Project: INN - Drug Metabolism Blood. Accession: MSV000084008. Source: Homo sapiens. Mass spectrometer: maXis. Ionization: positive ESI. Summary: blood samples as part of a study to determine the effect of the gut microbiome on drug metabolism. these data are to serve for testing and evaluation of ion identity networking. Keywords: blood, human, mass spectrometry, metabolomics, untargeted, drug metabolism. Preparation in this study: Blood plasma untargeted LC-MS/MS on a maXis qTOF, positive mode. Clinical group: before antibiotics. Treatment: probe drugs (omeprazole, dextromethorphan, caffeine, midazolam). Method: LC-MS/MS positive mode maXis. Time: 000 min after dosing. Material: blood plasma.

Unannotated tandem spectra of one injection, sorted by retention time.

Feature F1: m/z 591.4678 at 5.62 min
top, above 70% of base peak:
589.4437
high, 30-70%:
575.4643
mid, 10-30%:
113.0977, 123.1158, 277.2147, 279.2301, 337.2381, 339.2528, 389.3359, 557.4613, 558.4589, 559.4684, 576.4684, 577.4711, 588.5558, 589.3806
low, below 10%:
155.1020, 263.2328, 275.2392, 295.2297, 311.2177, 463.3787

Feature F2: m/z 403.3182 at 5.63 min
top, above 70% of base peak:
403.3184
mid, 10-30%:
109.0997, 184.0734, 264.2829, 278.2219, 279.2433, 377.9948, 385.3132, 401.3319
low, below 10%:
183.2093, 234.1162, 249.2564, 261.2543, 283.2678, 312.1501, 312.3010, 322.2657, 352.8285, 358.7707, 370.3637, 384.3299, 401.2003

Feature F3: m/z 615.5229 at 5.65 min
top, above 70% of base peak:
613.4462
high, 30-70%:
281.2489, 299.2577, 337.2390
mid, 10-30%:
153.1295, 171.1014, 245.2348, 253.2564, 263.2371, 278.2206, 279.2316, 295.2253, 296.2332, 297.2384, 315.1460, 335.2202, 338.2373, 339.2506
low, below 10%:
300.2593, 340.2536, 542.4705, 613.2512

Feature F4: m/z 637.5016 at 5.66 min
top, above 70% of base peak:
637.4993
high, 30-70%:
635.4825
mid, 10-30%:
634.4730
low, below 10%:
80.9516, 140.1510, 207.1409, 211.0866, 220.0783, 277.2095, 301.9419, 312.2941, 321.2254, 355.2446, 355.3355, 359.2545, 462.3714, 575.5079, 591.2168, 594.5892, 599.3850, 619.4916, 634.3928

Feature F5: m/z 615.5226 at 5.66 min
top, above 70% of base peak:
299.2585, 335.2182, 337.2354, 613.4478
high, 30-70%:
263.2395, 281.2481, 296.2310, 339.2485
mid, 10-30%:
83.0853, 97.0988, 155.1411, 175.1456, 179.1406, 282.2498, 300.2616, 336.2259, 338.2281, 340.2585, 371.0414, 462.2061, 580.3488, 595.3382

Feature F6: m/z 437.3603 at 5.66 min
top, above 70% of base peak:
437.3588
mid, 10-30%:
111.1181, 430.7466, 435.3465, 435.3780
low, below 10%:
169.0823, 214.0553, 231.2105, 233.1555, 235.0208, 279.2396, 282.2443, 295.2581, 307.2652, 373.3350, 391.3799, 392.3716, 402.3375, 419.0692, 420.3860, 425.3033, 435.1506

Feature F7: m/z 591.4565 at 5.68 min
top, above 70% of base peak:
591.4626
high, 30-70%:
589.4421
mid, 10-30%:
97.1019, 139.1119, 203.1307, 263.2414, 279.2321, 339.2526, 391.3603, 403.3575, 435.3489, 541.4583, 557.4550, 559.4720, 575.4658, 577.4850, 588.5499
low, below 10%:
281.2421, 309.2111, 316.1931, 319.2610, 578.4874

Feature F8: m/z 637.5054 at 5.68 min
top, above 70% of base peak:
637.5039
high, 30-70%:
634.4760
mid, 10-30%:
635.4866
low, below 10%:
101.0812, 137.1291, 170.9923, 185.0687, 213.0408, 258.1652, 264.2589, 285.1790, 331.3144, 338.1742, 353.2327, 356.3211, 470.6855, 506.2620, 518.3931, 557.3380, 633.9237, 635.3774, 635.4022

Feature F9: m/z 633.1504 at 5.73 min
top, above 70% of base peak:
633.1503
mid, 10-30%:
631.4551
low, below 10%:
175.9987, 225.0422, 317.3131, 335.1613, 335.2306, 355.0735, 357.0684, 357.1040, 358.0596, 360.0203, 366.0389, 373.1058, 374.0877, 465.3836, 466.2043, 473.3608, 559.9211, 609.2313, 630.4371, 631.3754

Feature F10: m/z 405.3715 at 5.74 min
top, above 70% of base peak:
293.2480, 307.2663, 321.2817, 322.2899, 335.2953
high, 30-70%:
109.1006, 111.1133, 135.1153, 145.1019, 159.1151, 165.0186, 175.1469, 249.2578, 255.2776, 264.2726, 273.2531, 289.2892, 326.1598, 335.3649, 385.3283, 403.3260, 403.3531

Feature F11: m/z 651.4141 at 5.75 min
top, above 70% of base peak:
651.4160
mid, 10-30%:
371.1781, 373.1745, 391.1963, 393.1955, 577.4881, 649.3973
low, below 10%:
170.9929, 185.0112, 237.2333, 299.1394, 339.1656, 372.1834, 388.1940, 389.1812, 391.3585, 445.2511, 559.4793, 633.4135, 648.4097, 648.4729, 649.4697

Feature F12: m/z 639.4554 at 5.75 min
top, above 70% of base peak:
639.4583
mid, 10-30%:
361.2319
low, below 10%:
137.0952, 140.0657, 191.1465, 220.0831, 264.2711, 306.1066, 323.1000, 323.1962, 359.2193, 359.2698, 360.2232, 361.1992, 362.2365, 593.2056, 605.2288, 621.4479, 636.4866, 637.1660, 637.4390, 637.4979

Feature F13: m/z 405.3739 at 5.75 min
top, above 70% of base peak:
405.3709
high, 30-70%:
403.3192
mid, 10-30%:
209.1537
low, below 10%:
84.0890, 95.0866, 110.1027, 123.1222, 139.1150, 177.1310, 189.0498, 201.1701, 213.1671, 237.1844, 261.2548, 263.2362, 295.0835, 319.2245, 319.2698, 321.2779, 323.2837, 343.1891, 403.2439

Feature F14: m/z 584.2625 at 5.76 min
top, above 70% of base peak:
299.1390
mid, 10-30%:
286.1308, 300.1419, 584.2621
low, below 10%:
297.1235

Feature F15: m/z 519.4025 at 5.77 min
top, above 70% of base peak:
239.1629, 519.4009
high, 30-70%:
303.2295
mid, 10-30%:
517.3853
low, below 10%:
219.1381, 237.1486, 240.1656, 247.1657, 279.2343, 293.2137, 294.2143, 304.2288, 321.2436, 324.2618, 469.4073, 485.3992, 501.4065, 505.4254, 516.3711, 517.2993

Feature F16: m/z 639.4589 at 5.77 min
top, above 70% of base peak:
639.4567
mid, 10-30%:
359.2164, 361.2302
low, below 10%:
279.1039, 299.1363, 323.0944, 323.1972, 324.1006, 353.2805, 355.0555, 357.1992, 360.2233, 362.2351, 383.3521, 568.1450, 603.2052, 606.2332, 636.1401, 636.4907, 637.1572, 637.4393, 637.4990

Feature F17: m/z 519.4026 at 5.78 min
top, above 70% of base peak:
239.1622, 519.4006
mid, 10-30%:
303.2302, 517.3851
low, below 10%:
123.1227, 145.0996, 167.0275, 237.1435, 239.1217, 240.1656, 265.1718, 266.1868, 294.2154, 321.2276, 399.2670, 503.4058, 505.4273, 516.3922

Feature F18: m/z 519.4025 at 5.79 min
top, above 70% of base peak:
239.1621, 519.4044
mid, 10-30%:
240.1628, 303.2279, 517.3853
low, below 10%:
99.0445, 110.8657, 121.0618, 123.1248, 175.1474, 180.1878, 182.0419, 195.1040, 197.1575, 197.1971, 237.1522, 247.1647, 289.2507, 304.2284, 499.4074, 505.4243

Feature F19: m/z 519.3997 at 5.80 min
top, above 70% of base peak:
239.1627
high, 30-70%:
519.4070
mid, 10-30%:
240.1644, 303.2316, 517.3982
low, below 10%:
237.1464, 239.1347, 255.2210, 257.1773, 263.1285, 279.2388, 304.2414, 322.2589, 343.1487, 377.2984, 377.3363, 411.1031, 422.8180, 503.4113, 505.4377, 517.2643, 517.3467

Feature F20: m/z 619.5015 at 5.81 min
top, above 70% of base peak:
617.4757
mid, 10-30%:
337.2351
low, below 10%:
339.2511, 616.4617

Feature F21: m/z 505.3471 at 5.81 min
top, above 70% of base peak:
167.0317
high, 30-70%:
505.3425
mid, 10-30%:
120.0827, 164.1463, 171.0199, 189.1644, 233.2223, 251.2012, 304.0245, 361.2851, 361.3093, 373.3187, 427.3328, 459.1698, 467.3013, 472.3375, 482.3499, 489.4434, 503.3833, 503.4116
low, below 10%:
200.1670, 223.1728

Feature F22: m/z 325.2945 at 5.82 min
top, above 70% of base peak:
325.2932
mid, 10-30%:
199.0015, 212.9795
low, below 10%:
95.0842, 115.0588, 130.0193, 151.1463, 154.9610, 158.9600, 169.0214, 175.1497, 233.0857, 233.8993, 244.8627, 245.8858, 248.1189, 265.2183, 285.2771, 286.2807, 292.0755, 303.1449

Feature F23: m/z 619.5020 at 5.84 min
top, above 70% of base peak:
617.4754
mid, 10-30%:
337.2357, 339.2524

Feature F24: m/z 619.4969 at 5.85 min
top, above 70% of base peak:
617.4753
high, 30-70%:
619.4904
mid, 10-30%:
337.2354, 339.2507
low, below 10%:
338.2401, 540.0089

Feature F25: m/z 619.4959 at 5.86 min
top, above 70% of base peak:
617.4756, 619.4914
mid, 10-30%:
337.2349, 339.2497
low, below 10%:
340.2549, 540.0044, 616.4716

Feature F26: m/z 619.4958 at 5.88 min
top, above 70% of base peak:
617.4758, 619.4908
mid, 10-30%:
337.2336, 339.2536
low, below 10%:
340.2530, 616.4631

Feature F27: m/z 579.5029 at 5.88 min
top, above 70% of base peak:
559.4744, 577.4852
high, 30-70%:
279.2338, 391.3568, 560.4753, 561.4808, 562.4770, 576.4186, 576.4711, 579.4948
mid, 10-30%:
123.1139, 161.1405, 189.1116, 203.1289, 263.2385, 295.2173, 299.1362, 373.3192, 403.3598, 404.3535, 543.4871, 558.4542

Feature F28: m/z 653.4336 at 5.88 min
top, above 70% of base peak:
391.1999
high, 30-70%:
371.1707, 373.1862, 393.1951, 651.4146
mid, 10-30%:
299.2631, 353.1673, 372.1739, 374.1881, 375.1777, 389.1867, 392.1971, 394.1950, 395.1957, 449.2966
low, below 10%:
201.0420, 279.2384, 297.2443, 317.1127, 467.2177, 615.4021, 619.4310

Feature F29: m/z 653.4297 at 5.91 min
top, above 70% of base peak:
391.2010
high, 30-70%:
373.1882, 393.1968, 653.4248
mid, 10-30%:
371.1707, 389.1847, 392.2012, 651.4200
low, below 10%:
201.0450, 281.2461, 286.0856, 299.1290, 299.2585, 353.1654, 372.1684, 374.1985, 375.1756, 394.2007, 395.1991, 619.4263, 621.4467, 651.3233

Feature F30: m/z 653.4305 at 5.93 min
top, above 70% of base peak:
391.2010
high, 30-70%:
373.1888, 653.4276
mid, 10-30%:
371.1678, 392.2049, 393.1981, 651.4095
low, below 10%:
156.9771, 227.0568, 281.2502, 372.1758, 374.1913, 375.1840, 389.1789, 391.1407, 394.1942, 463.3102

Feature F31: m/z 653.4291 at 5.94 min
top, above 70% of base peak:
391.1975
high, 30-70%:
393.1935, 653.4274
mid, 10-30%:
299.2583, 373.1891, 389.1808, 392.1995, 651.4122
low, below 10%:
201.0427, 203.1186, 245.2283, 281.2516, 297.2460, 333.1852, 371.1720, 374.1901, 375.1816, 376.1887, 394.2056, 395.1999, 414.2128, 650.4965

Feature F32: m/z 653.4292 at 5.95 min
top, above 70% of base peak:
391.1988
high, 30-70%:
373.1836, 393.1931, 653.4250
mid, 10-30%:
281.2532, 371.1726, 389.1862, 392.2036
low, below 10%:
173.0082, 189.0063, 229.0379, 255.1425, 263.2358, 264.2687, 355.1747, 356.1763, 374.1917, 375.1808, 385.4645, 388.2059, 619.4319, 651.4192

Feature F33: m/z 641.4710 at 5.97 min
top, above 70% of base peak:
361.2335, 641.4712
mid, 10-30%:
359.2183, 362.2408, 639.4606
low, below 10%:
187.1600, 223.0949, 281.2503, 336.1516, 345.1800, 416.3598, 437.3335, 497.4340, 515.3245, 544.5386, 553.5045, 597.4963, 598.1225, 601.2416, 616.2889, 638.5098, 638.6083

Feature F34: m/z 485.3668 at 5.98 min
top, above 70% of base peak:
485.3688
low, below 10%:
83.0598, 84.0106, 176.0100, 190.9055, 209.8762, 226.1423, 235.0923, 255.2271, 268.3011, 269.3071, 281.3019, 302.8242, 309.1585, 326.2829, 327.2921, 362.1317, 445.3082, 468.3748, 483.2436, 483.3656, 483.4130

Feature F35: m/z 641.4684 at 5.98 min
top, above 70% of base peak:
641.4736
high, 30-70%:
361.2330
mid, 10-30%:
362.2382, 639.4559
low, below 10%:
149.1318, 253.1172, 287.2345, 301.0251, 343.2238, 359.2134, 360.2176, 473.3545, 491.1906, 497.5515, 563.3419, 603.3461, 603.5408, 607.4485, 608.5676, 611.2324, 623.4091, 638.4478

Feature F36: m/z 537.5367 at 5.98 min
top, above 70% of base peak:
282.2786
high, 30-70%:
299.3069, 537.5400
mid, 10-30%:
256.2603, 281.2980, 283.2778, 300.3116, 535.4352
low, below 10%:
141.0891, 172.0083, 201.1661, 209.1511, 281.2073, 294.2169, 378.7468, 381.8076, 474.4915, 484.4507, 487.4510, 497.3026, 504.4654, 535.3807

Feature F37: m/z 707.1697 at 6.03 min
top, above 70% of base peak:
707.1710
low, below 10%:
208.9732, 223.0633, 281.0529, 305.0243, 355.0705, 356.0730, 357.0660, 358.0695, 361.2273, 371.0994, 372.1027, 373.1115, 375.0943, 431.0912, 446.1170, 447.1252, 581.3392, 662.1460, 663.4515, 703.4750, 705.3491

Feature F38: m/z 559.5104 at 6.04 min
top, above 70% of base peak:
557.4301
mid, 10-30%:
81.0692, 109.0360, 159.1153, 208.1437, 279.2351, 291.2120, 307.2642, 308.2524, 309.8969, 388.2626, 403.4613, 471.3743, 511.6541, 521.2459, 526.7534, 539.4047, 541.5297, 543.4801, 545.4504, 556.3130, 556.5029

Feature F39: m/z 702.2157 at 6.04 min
top, above 70% of base peak:
371.1006
high, 30-70%:
223.0625, 355.0689, 372.1055, 429.0864, 445.1261, 446.1195, 663.4535
mid, 10-30%:
225.0462, 262.2577, 266.9987, 285.0067, 299.0663, 341.0175, 356.0623, 357.0695, 360.0352, 361.0208, 373.0991, 430.0886, 664.4559, 665.4733

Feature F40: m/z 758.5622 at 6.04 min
top, above 70% of base peak:
184.0729
mid, 10-30%:
641.4715, 758.5668
low, below 10%:
185.0765, 361.2305, 642.4697, 756.5293

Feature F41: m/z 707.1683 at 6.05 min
top, above 70% of base peak:
707.1683
low, below 10%:
130.0596, 194.1510, 223.0632, 224.0629, 259.1821, 279.2278, 285.0104, 356.0734, 357.0674, 362.0225, 371.1072, 372.1037, 373.0994, 430.0796, 431.0938, 434.0900, 446.1185, 447.1228, 448.0963, 567.3354, 619.4825

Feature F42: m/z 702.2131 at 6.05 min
top, above 70% of base peak:
355.0692, 371.1023, 372.1033, 663.4547
high, 30-70%:
184.0743, 223.0645, 281.0472, 297.0847, 356.0712, 359.0266, 373.1009, 429.0876, 431.0924, 445.1198
mid, 10-30%:
250.2542, 267.9968, 282.0504, 285.0099, 299.0599, 357.0665, 430.0843, 559.5266

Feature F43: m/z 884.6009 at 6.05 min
top, above 70% of base peak:
884.6052
low, below 10%:
283.0205, 301.1796, 305.9374, 392.9920, 395.1739, 418.3714, 433.3618, 447.3804, 456.3529, 538.5294, 583.8578, 619.4950, 623.4623, 627.5495, 637.2641, 660.9195, 721.3709, 723.5515, 745.3610, 881.4780, 881.5754

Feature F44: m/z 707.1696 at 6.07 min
top, above 70% of base peak:
707.1719
low, below 10%:
95.0850, 184.0700, 281.0480, 284.0453, 315.0891, 335.2310, 341.0136, 355.0713, 356.0711, 357.0602, 359.0127, 371.1006, 372.1088, 373.1002, 430.0143, 469.2965, 495.2589, 641.3431, 646.4343, 671.3589, 705.5702

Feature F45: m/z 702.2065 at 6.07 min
top, above 70% of base peak:
371.0987, 663.4512
high, 30-70%:
223.0641, 224.0744, 297.0824, 299.0623, 355.0735, 356.0707, 357.0682, 372.1029, 373.0974, 429.0877, 430.0949, 445.1264, 664.4575
mid, 10-30%:
184.0734, 266.9967, 341.0147, 359.0324, 360.0325, 447.1122, 665.4670

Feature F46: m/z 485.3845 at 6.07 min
top, above 70% of base peak:
268.3022, 326.2854
high, 30-70%:
132.0994, 195.0726, 227.1840, 309.2591, 329.2714, 334.1679, 416.9702, 468.3528, 481.2837, 483.3492
mid, 10-30%:
172.0801, 180.0713, 221.0770, 283.2420, 313.1588, 420.0260, 431.2629, 443.2366, 450.4584, 483.2401

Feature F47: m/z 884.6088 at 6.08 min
top, above 70% of base peak:
884.6078
low, below 10%:
184.0696, 184.8907, 221.0912, 235.1698, 267.2667, 284.8108, 305.9516, 361.2379, 362.9611, 366.1030, 553.4144, 619.4819, 620.4843, 627.5415, 672.4064, 714.9500, 722.5491, 722.9443, 723.5544, 763.3654, 764.3782

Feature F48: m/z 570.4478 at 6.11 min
top, above 70% of base peak:
568.5580, 570.4482
high, 30-70%:
134.0989, 161.1293, 173.1329, 183.1178, 204.1816, 211.2033, 228.8171, 237.1624, 254.2581, 263.2336, 266.2509, 283.2194, 284.8168, 287.2317, 293.2150, 297.2506, 321.2548, 435.3739, 552.4329, 567.4145

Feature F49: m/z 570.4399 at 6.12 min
top, above 70% of base peak:
123.1166, 145.1048, 171.1154, 343.2263, 570.4393
high, 30-70%:
82.0756, 96.0901, 157.1026, 165.1290, 185.1334, 193.1584, 216.9352, 217.2013, 288.2307, 305.2210, 429.3318, 478.3722, 490.0734, 497.4407, 519.4705, 568.5388, 568.5822

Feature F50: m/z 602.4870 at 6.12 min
top, above 70% of base peak:
599.4630
high, 30-70%:
600.4655
mid, 10-30%:
281.2481, 299.2604, 602.4916
low, below 10%:
83.0871, 119.0866, 165.1279, 171.0039, 184.0707, 273.1875, 282.2574, 283.2635, 284.2676, 385.7366, 461.3509, 530.3730, 538.9969, 563.2107, 587.4858, 599.2607, 600.3936

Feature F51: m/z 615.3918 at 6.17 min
top, above 70% of base peak:
339.2517
high, 30-70%:
279.2285, 340.2511
mid, 10-30%:
115.9666, 198.1179, 203.1812, 235.9944, 253.1125, 261.2236, 263.2351, 282.2540, 300.2681, 316.8818, 321.2340, 460.2851, 477.3865, 571.3800, 576.5139, 577.4200, 578.9412, 613.4484, 615.3853

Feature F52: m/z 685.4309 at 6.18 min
top, above 70% of base peak:
685.4381
low, below 10%:
177.0834, 235.0205, 247.8772, 299.2058, 312.9092, 325.2184, 386.7514, 473.2519, 489.4182, 506.5010, 540.2418, 541.2343, 550.4493, 565.8757, 570.2230, 613.1811, 646.4439, 647.4429, 651.3856, 670.5605, 683.4370

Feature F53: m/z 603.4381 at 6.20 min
top, above 70% of base peak:
601.4858
high, 30-70%:
603.4429
mid, 10-30%:
267.1306, 324.1986, 564.5240, 600.4381, 600.4742
low, below 10%:
106.0733, 123.0811, 133.0986, 157.1469, 158.9860, 167.0388, 201.1434, 217.1078, 221.1137, 229.0013, 280.1975, 300.2598, 417.1487, 565.4072, 585.4142

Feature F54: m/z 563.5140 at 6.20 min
top, above 70% of base peak:
560.5231
high, 30-70%:
561.4893
mid, 10-30%:
133.0999, 545.4915, 561.4004
low, below 10%:
127.1137, 153.1647, 163.1204, 167.0370, 227.1629, 231.1709, 282.2798, 327.3397, 343.7642, 363.3103, 390.3974, 399.3250, 513.4743, 515.5935, 520.3257, 521.2088, 527.4559

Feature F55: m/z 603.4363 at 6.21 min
top, above 70% of base peak:
601.4843
high, 30-70%:
603.4422
mid, 10-30%:
600.4704
low, below 10%:
131.0870, 136.1181, 137.1316, 174.0618, 175.1501, 184.8862, 187.0649, 223.0894, 299.1979, 305.1304, 319.2256, 320.2010, 324.1905, 370.1634, 417.3360, 447.4099, 524.3599, 600.3482, 601.9268

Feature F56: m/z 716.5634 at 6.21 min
top, above 70% of base peak:
264.2664
high, 30-70%:
536.5072, 698.5624
mid, 10-30%:
184.0760, 265.2711, 278.2173, 336.2180, 358.2142, 366.3633, 401.8948, 500.1435, 506.4870, 518.4925, 519.4991, 543.1384, 602.4655, 603.4639, 647.2355, 663.4547, 683.3894, 698.3092, 700.5851

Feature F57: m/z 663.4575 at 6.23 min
top, above 70% of base peak:
663.4623
high, 30-70%:
495.2620, 607.3832, 608.4008, 625.4136
mid, 10-30%:
81.0722, 184.0758, 369.3458, 439.2071, 551.3326, 552.3385, 565.5687, 623.4586, 625.5013, 645.5613, 661.4458, 661.5352
low, below 10%:
361.2910, 496.2601, 609.4006, 627.4371, 628.4346

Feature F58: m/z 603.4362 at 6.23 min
top, above 70% of base peak:
601.4780
high, 30-70%:
603.4402
mid, 10-30%:
163.1493, 324.2007, 563.3630, 600.4487, 601.4215
low, below 10%:
159.1152, 169.1253, 203.0165, 303.2269, 319.2220, 322.2437, 347.1416, 371.1630, 423.2886, 460.9572, 462.0496, 483.3470, 565.3828, 571.4968, 601.3405

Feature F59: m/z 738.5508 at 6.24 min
top, above 70% of base peak:
738.5484
mid, 10-30%:
184.0774, 343.2148, 461.1445, 601.4670, 625.3986, 625.4748, 735.4524, 735.5743
low, below 10%:
185.0785, 266.8134, 294.9563, 312.9501, 339.1473, 417.1072, 452.7322, 596.4721, 607.4695, 620.3231, 623.4628, 683.5829, 735.5007

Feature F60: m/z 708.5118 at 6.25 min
top, above 70% of base peak:
663.4592
high, 30-70%:
439.2057, 551.3267, 608.3965, 664.4592, 708.5115
mid, 10-30%:
147.1163, 148.9815, 327.0721, 403.7321, 444.0856, 469.3737, 495.2669, 497.2697, 542.1158, 552.3268, 567.4780, 607.3915, 626.4083, 637.4316, 670.4435, 706.5563

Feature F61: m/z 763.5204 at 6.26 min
top, above 70% of base peak:
101.0706, 184.0730
high, 30-70%:
599.4655
mid, 10-30%:
185.0713, 597.4474, 760.5673
low, below 10%:
95.0106, 102.0734, 103.0769, 199.1408, 318.2076, 319.2256, 393.1265, 493.3635, 572.5052, 578.3674, 706.9465, 725.3481, 726.8928, 754.1743, 759.5784, 761.5453

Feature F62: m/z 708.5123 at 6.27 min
top, above 70% of base peak:
663.4561
high, 30-70%:
439.2022, 551.3292, 607.3894, 664.4509
mid, 10-30%:
90.9735, 191.0383, 495.2591, 496.2772, 552.3270, 589.4890, 608.3948, 609.3910, 615.4692, 644.2889, 647.5744, 665.4646, 666.4440, 671.4730
low, below 10%:
147.9064, 292.7228, 368.1122

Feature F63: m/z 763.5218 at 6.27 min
top, above 70% of base peak:
101.0711
high, 30-70%:
184.0742
mid, 10-30%:
186.0786, 599.4642, 621.4792
low, below 10%:
185.0834, 232.0515, 263.0525, 311.2745, 385.2785, 435.8074, 600.4218, 622.4861, 625.5280, 641.4669, 644.4626, 664.4608, 687.5525, 759.5740, 760.6116, 761.3892, 761.5641
